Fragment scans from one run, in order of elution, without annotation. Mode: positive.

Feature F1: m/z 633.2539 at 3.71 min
227.0783:5
227.1078:9
240.0907:7
241.0993:21
255.1113:100
256.0684:7
256.1104:12
257.1183:5
268.0934:4
283.1038:31
301.0585:6
301.1169:57
302.1095:15
576.2350:4

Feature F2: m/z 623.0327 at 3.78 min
289.9445:7
331.9561:12
351.9607:10
393.9683:23
413.9786:15
415.9729:17
455.9845:16
457.9825:7
475.9928:22
477.9892:40
540.0056:100
541.0109:11
558.0157:32
623.0336:94

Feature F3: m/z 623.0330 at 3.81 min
289.9441:7
331.9544:12
351.9588:10
393.9701:23
413.9775:13
415.9730:13
455.9882:21
457.9841:7
475.9944:23
477.9893:41
540.0053:100
541.0099:11
558.0178:37
623.0341:95

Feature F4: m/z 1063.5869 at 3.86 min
335.2368:13
460.2507:37
461.2533:11
478.2617:51
479.2660:17
496.2718:70
497.2733:19
514.2809:71
515.2862:25
516.2837:7
532.2924:100
533.2960:30
534.2964:9
1063.5918:7

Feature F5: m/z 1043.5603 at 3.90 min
335.2361:18
460.2502:65
476.2459:15
478.2603:80
479.2618:24
494.2594:16
496.2702:86
497.2738:27
512.2714:17
514.2829:100
515.2836:24
532.2924:96
533.2955:28
534.2579:28

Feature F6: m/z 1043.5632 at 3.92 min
335.2357:26
460.2534:91
461.2533:20
462.2552:12
478.1875:11
478.2628:100
479.2641:31
496.2718:61
497.2674:20
514.2818:89
515.2896:21
516.2345:11
532.2925:92
533.3015:32

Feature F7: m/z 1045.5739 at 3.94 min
335.2347:29
460.2510:81
461.2525:24
462.2544:12
478.2606:100
479.2638:30
480.2711:10
496.2717:81
497.2751:22
514.2824:100
515.2850:27
532.2936:91
533.2951:27
536.2644:15

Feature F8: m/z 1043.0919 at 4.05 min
462.2668:27
463.2732:10
480.2762:34
481.2726:10
498.2842:34
499.2846:11
516.2988:100
517.3018:32
518.3002:11
538.2784:91
539.2847:23
540.2852:10
1031.5922:28
1032.5948:19

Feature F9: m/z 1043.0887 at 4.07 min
462.2680:29
480.2762:29
481.2786:11
498.2862:41
499.2872:12
516.2974:100
517.3040:29
518.2993:10
538.2775:90
539.2823:27
540.2781:11
1031.6013:29
1032.5972:21
1033.6016:9

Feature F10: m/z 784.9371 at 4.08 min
337.2498:17
462.2665:71
463.2690:22
480.2778:40
481.2790:13
498.2899:20
499.2881:9
502.2631:10
516.2986:32
520.2713:24
521.2775:9
538.2804:100
539.2834:32
540.2864:12

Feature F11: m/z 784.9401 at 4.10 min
337.2507:15
462.2652:71
463.2666:22
480.2756:39
481.2827:10
498.2881:26
502.2571:11
516.2986:28
517.2958:7
520.2702:26
521.2740:8
538.2803:100
539.2789:28
540.2680:9

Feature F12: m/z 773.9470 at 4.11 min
337.2508:21
338.2553:6
462.2648:100
463.2697:30
464.2655:9
480.2783:56
481.2811:17
482.2740:5
498.2878:39
499.2915:13
500.2767:4
516.2961:33
517.3016:12
518.3060:3

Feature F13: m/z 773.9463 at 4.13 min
337.2487:19
338.2535:5
462.2658:100
463.2682:30
464.2697:9
480.2765:52
481.2782:15
482.2729:4
498.2881:34
499.2902:10
500.2920:3
516.2979:30
517.3026:10
518.2883:4

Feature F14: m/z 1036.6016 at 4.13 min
337.2513:20
338.2534:12
462.2655:100
463.2690:78
464.2674:35
480.2761:70
481.2793:56
482.2769:26
498.2870:48
499.2901:42
500.2872:19
516.2966:74
517.3002:65
518.2986:31

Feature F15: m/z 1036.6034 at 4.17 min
337.2511:21
338.2542:12
462.2653:100
463.2686:81
464.2663:35
480.2761:69
481.2794:57
482.2771:26
498.2862:50
499.2898:41
500.2873:20
516.2970:78
517.3002:67
518.2985:32

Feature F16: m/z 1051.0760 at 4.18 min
462.2625:40
463.2699:14
480.2752:36
481.2812:9
498.2890:36
499.2949:11
516.2977:80
517.3011:25
520.2599:8
538.2832:100
539.2863:25
540.2896:6
1031.5988:11
1032.5859:9

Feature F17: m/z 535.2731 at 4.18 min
148.0067:44
208.0648:12
319.2404:11
337.2513:50
338.2546:15
395.2540:18
462.2664:100
463.2668:44
464.2687:13
480.2728:19
484.2481:30
500.2054:10
502.2589:29
520.2689:25

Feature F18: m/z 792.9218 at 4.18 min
337.2509:37
338.2507:9
462.2651:100
463.2701:33
464.2672:10
480.2751:55
481.2773:18
498.2867:23
499.2874:10
500.2117:11
516.3024:49
517.3043:8
538.2750:18
560.2659:9

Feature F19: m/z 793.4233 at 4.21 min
337.2499:22
462.2652:100
463.2663:32
464.2665:15
480.2775:61
481.2824:20
498.2954:27
499.2776:8
500.2140:18
516.2994:36
517.3018:8
518.2226:8
538.2899:15
560.2628:14

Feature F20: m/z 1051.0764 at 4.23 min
462.2677:33
463.2722:12
480.2776:36
481.2803:8
498.2876:35
499.2939:9
516.2979:83
517.2979:18
518.3016:11
520.2651:9
538.2811:100
539.2824:21
1031.6027:14
1032.6024:9

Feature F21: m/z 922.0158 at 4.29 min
337.2249:6
337.2532:11
338.2603:6
462.1883:6
462.2691:47
463.2703:10
480.2834:14
481.2627:8
482.3051:5
498.2894:10
499.2887:6
516.2896:12
789.9929:6
922.0212:100

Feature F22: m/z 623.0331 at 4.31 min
289.9445:8
331.9518:12
351.9588:9
393.9688:23
413.9765:17
415.9723:16
455.9874:20
457.9832:6
475.9940:24
477.9893:40
540.0063:100
541.0100:12
558.0183:34
623.0315:99

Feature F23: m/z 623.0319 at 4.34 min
289.9433:8
331.9550:13
351.9585:10
393.9694:23
413.9762:15
415.9713:15
455.9866:22
457.9840:7
475.9944:26
477.9893:41
540.0062:100
541.0076:13
558.0176:33
623.0308:93

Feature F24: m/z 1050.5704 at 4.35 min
462.2683:22
463.2722:6
480.2767:26
481.2835:10
498.2881:23
499.2870:8
516.2958:63
517.3034:20
518.2978:6
520.2687:14
538.2799:100
539.2850:25
1031.5948:12
1032.5994:6

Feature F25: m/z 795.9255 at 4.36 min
337.2474:28
462.2672:100
463.2700:30
464.2698:15
480.2762:64
481.2736:15
498.2886:32
500.2160:14
516.2956:38
517.3006:14
520.2695:17
538.2784:50
539.2824:16
560.2627:50

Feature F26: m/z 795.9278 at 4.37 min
337.2515:26
462.2646:100
463.2703:38
464.2701:16
480.2784:63
481.2841:24
498.2859:43
499.2956:17
516.2987:41
517.2980:17
520.2688:19
538.2853:51
560.2610:43
561.2656:17

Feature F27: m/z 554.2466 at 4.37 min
148.0015:3
166.0581:4
292.1610:5
475.3615:5
484.2477:6
500.2029:5
502.2174:3
518.2262:21
519.2251:5
520.2198:3
536.2291:28
537.2327:6
538.2536:4
554.2443:100

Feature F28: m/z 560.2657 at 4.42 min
126.0283:3
128.0810:3
131.0574:2
255.2122:3
296.3584:2
335.1187:2
337.2496:4
462.2222:2
518.2194:3
523.2487:2
524.2531:6
554.2344:3
557.2066:2
560.2612:100

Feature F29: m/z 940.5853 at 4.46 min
337.2537:20
462.2643:100
463.2695:28
464.2661:10
480.1878:5
480.2764:64
481.2826:16
482.2730:5
498.2864:29
499.2532:6
499.2932:13
516.2976:38
517.3051:10
518.3040:8

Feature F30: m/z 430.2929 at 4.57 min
95.0908:1
105.0718:1
145.0997:1
152.1151:1
158.0687:1
169.1059:1
199.1104:1
205.0697:1
209.1374:2
270.1620:1
319.1979:1
412.2842:1
428.2715:1
430.2900:100

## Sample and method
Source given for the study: animalia
Acquired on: maXis
Preparation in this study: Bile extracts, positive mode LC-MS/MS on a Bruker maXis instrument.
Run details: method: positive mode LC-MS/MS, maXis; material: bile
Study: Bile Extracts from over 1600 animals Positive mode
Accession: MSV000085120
